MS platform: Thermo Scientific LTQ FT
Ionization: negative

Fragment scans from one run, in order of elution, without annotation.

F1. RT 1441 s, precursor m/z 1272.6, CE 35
1226.3:100

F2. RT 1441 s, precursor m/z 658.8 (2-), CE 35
599.3:6 635.7:100 1094.3:5 1226.3:26 1227.4:12

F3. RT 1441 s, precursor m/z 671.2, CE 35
463.0:100 623.8:11 624.7:72

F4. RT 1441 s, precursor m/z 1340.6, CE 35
1226.3:8 1294.2:100

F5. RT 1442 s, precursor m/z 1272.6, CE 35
1226.3:100

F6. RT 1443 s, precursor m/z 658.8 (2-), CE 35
599.3:6 635.7:100 1226.4:23 1227.4:13

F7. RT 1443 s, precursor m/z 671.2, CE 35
450.1:4 463.2:100 507.0:13 624.5:77 625.4:4

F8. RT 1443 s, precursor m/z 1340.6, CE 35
1226.3:9 1294.2:100

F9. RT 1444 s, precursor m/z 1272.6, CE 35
1226.3:100

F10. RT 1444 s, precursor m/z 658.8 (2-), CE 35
599.3:9 635.6:100 1094.3:4 1226.3:25 1227.4:10

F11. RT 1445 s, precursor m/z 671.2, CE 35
463.0:100 624.0:16 624.7:67

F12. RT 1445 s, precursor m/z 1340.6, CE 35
1226.4:7 1294.2:100

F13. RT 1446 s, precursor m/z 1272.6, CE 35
1225.8:7 1226.4:100

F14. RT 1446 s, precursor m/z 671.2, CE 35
463.1:100 624.6:72

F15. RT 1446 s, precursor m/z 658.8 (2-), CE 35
599.4:14 635.7:100 1226.3:25 1227.4:16

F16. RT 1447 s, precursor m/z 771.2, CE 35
463.0:5 609.1:100 610.0:23

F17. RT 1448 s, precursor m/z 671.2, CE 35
463.2:100 624.6:77

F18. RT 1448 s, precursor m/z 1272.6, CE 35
1226.2:100

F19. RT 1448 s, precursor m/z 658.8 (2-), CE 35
599.3:38 635.6:100 1226.3:28 1227.4:13

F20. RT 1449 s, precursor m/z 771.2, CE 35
463.0:4 609.1:100 610.0:25

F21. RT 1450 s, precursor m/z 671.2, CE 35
463.1:100 624.0:7 624.6:71

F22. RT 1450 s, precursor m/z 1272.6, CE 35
1226.3:100

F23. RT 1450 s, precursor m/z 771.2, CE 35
463.0:5 609.1:100 610.0:22

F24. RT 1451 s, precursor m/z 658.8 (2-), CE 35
599.4:82 635.7:100 639.1:4 1226.3:23 1227.4:13

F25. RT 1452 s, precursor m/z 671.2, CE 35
463.0:100 624.0:15 624.7:58

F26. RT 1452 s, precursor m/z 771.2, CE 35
463.0:5 609.1:100 610.1:22

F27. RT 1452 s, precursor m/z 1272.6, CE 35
1226.3:100

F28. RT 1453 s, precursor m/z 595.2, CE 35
271.0:4 295.0:48 296.1:8 313.0:100 314.1:12 325.1:5 337.2:5 343.1:29 344.1:4 397.2:4 415.0:26 416.1:5 475.1:95 476.1:19 549.2:6 577.1:6

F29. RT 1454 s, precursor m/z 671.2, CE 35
463.0:100 624.5:85

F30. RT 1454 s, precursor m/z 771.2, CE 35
463.0:6 609.0:100 610.1:28

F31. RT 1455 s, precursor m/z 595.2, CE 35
271.1:4 295.0:49 296.2:9 313.0:100 314.1:17 325.2:8 337.1:5 343.0:33 344.1:6 415.1:25 433.1:5 475.0:93 476.1:19 549.0:6 577.1:4

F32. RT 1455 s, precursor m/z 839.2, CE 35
515.0:23 516.1:4 595.1:6 677.0:100 678.0:23 771.0:9 792.9:5

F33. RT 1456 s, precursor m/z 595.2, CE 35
295.0:53 295.9:9 313.0:100 314.0:16 325.1:6 337.0:6 343.1:33 344.1:4 415.0:27 416.0:5 433.1:7 475.1:94 476.0:23 549.0:5

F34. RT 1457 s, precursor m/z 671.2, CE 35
463.1:100 624.0:18 624.7:68 626.9:6

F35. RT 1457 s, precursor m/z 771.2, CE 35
463.0:5 609.1:100 610.1:23

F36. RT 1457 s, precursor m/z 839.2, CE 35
515.0:19 516.1:4 595.0:6 677.0:100 678.0:27 771.1:5

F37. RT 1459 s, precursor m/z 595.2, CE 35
285.1:5 295.1:52 296.0:11 313.0:100 314.1:18 325.0:9 337.1:5 343.0:33 344.1:6 387.2:5 388.1:4 415.0:30 416.1:6 431.1:6 433.1:10 475.0:99 476.1:20 548.9:6

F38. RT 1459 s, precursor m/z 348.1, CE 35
207.0:93 291.0:23 304.0:100 305.0:5

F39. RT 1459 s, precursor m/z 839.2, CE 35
515.0:20 595.0:5 676.9:100 678.0:27

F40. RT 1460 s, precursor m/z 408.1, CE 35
287.0:100

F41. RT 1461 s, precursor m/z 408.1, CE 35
286.9:100

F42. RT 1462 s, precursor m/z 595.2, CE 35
285.1:21 295.0:57 296.1:8 306.0:5 313.1:90 314.1:20 325.1:8 337.0:6 343.0:31 344.0:7 387.2:13 388.2:6 415.1:31 431.1:15 432.1:5 433.2:12 475.0:100 476.0:22 547.1:12 548.1:10 549.0:8 576.7:5

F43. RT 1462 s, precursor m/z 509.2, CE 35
463.1:100 464.1:17

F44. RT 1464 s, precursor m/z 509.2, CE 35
463.0:100 464.1:16

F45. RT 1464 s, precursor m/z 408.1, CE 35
287.0:100 288.1:4

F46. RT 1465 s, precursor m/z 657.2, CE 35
307.1:19 433.4:12 493.0:11 494.2:5 510.1:6 536.4:5 567.1:5 588.4:8 589.9:19 593.2:18 594.0:5 595.1:9 597.3:6 609.1:6 610.9:100 612.0:21 613.0:6 620.0:11 633.3:5 637.0:39 638.2:27 640.2:7

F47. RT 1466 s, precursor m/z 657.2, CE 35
307.2:27 433.1:8 493.2:17 494.2:6 495.2:7 510.2:9 577.1:11 589.6:15 590.2:8 593.2:19 595.2:10 597.0:18 598.1:10 609.0:6 610.2:19 611.0:100 612.0:12 613.1:17 620.0:8 636.5:10 637.1:24 638.3:21

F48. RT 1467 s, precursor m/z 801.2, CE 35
286.9:6 449.0:6 561.2:5 591.2:8 594.2:6 595.3:12 596.3:6 638.2:5 639.0:10 664.7:6 681.1:5 711.1:5 752.7:9 753.9:14 755.0:100 756.1:6 757.4:8

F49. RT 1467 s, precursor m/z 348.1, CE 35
207.0:98 290.8:25 304.0:100 305.1:4

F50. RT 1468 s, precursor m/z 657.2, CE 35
307.0:16 433.0:5 493.1:17 494.3:5 495.1:4 589.8:11 593.0:12 594.1:4 597.3:6 610.3:12 611.0:100 612.1:16 620.0:11 633.8:5 634.6:7 637.1:19 638.2:9 639.3:8

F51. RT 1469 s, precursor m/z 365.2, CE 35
157.1:9 203.0:81 204.0:6 245.1:5 301.1:4 319.1:6 320.9:5 329.1:7 347.1:100 348.2:18

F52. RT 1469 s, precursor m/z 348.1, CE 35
206.9:98 290.8:25 304.0:100 305.1:4

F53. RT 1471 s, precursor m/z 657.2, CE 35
307.2:8 493.0:18 494.1:5 495.2:4 537.0:7 589.9:14 593.0:6 597.3:7 610.0:7 610.9:100 612.1:12 613.2:8 620.0:5 634.5:6 637.1:10 638.1:6 639.4:6

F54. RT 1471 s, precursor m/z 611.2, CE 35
449.0:100 565.1:6

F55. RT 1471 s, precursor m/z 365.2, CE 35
157.1:8 203.1:67 204.2:8 301.1:4 319.2:7 320.3:5 320.9:6 329.1:9 347.2:100 348.3:17

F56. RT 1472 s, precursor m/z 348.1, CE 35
207.0:98 208.1:5 290.9:26 304.0:100 305.0:7

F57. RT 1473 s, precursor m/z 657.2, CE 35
493.1:20 494.0:8 537.1:6 590.0:8 593.1:10 595.2:4 610.5:28 611.1:100 612.0:7 613.2:6 620.1:5 634.9:9 637.1:10 638.2:7

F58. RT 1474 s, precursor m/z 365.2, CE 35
157.2:7 203.0:74 204.3:6 245.2:6 319.1:6 320.9:9 329.0:7 347.2:100 348.2:15

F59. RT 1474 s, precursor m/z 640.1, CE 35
271.0:26 475.0:98 476.0:16 553.9:5 595.8:100 597.0:18

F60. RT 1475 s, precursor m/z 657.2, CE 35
492.9:20 494.1:5 494.9:4 589.9:6 609.5:6 610.9:100 611.9:8 613.2:4 634.8:8 637.0:6
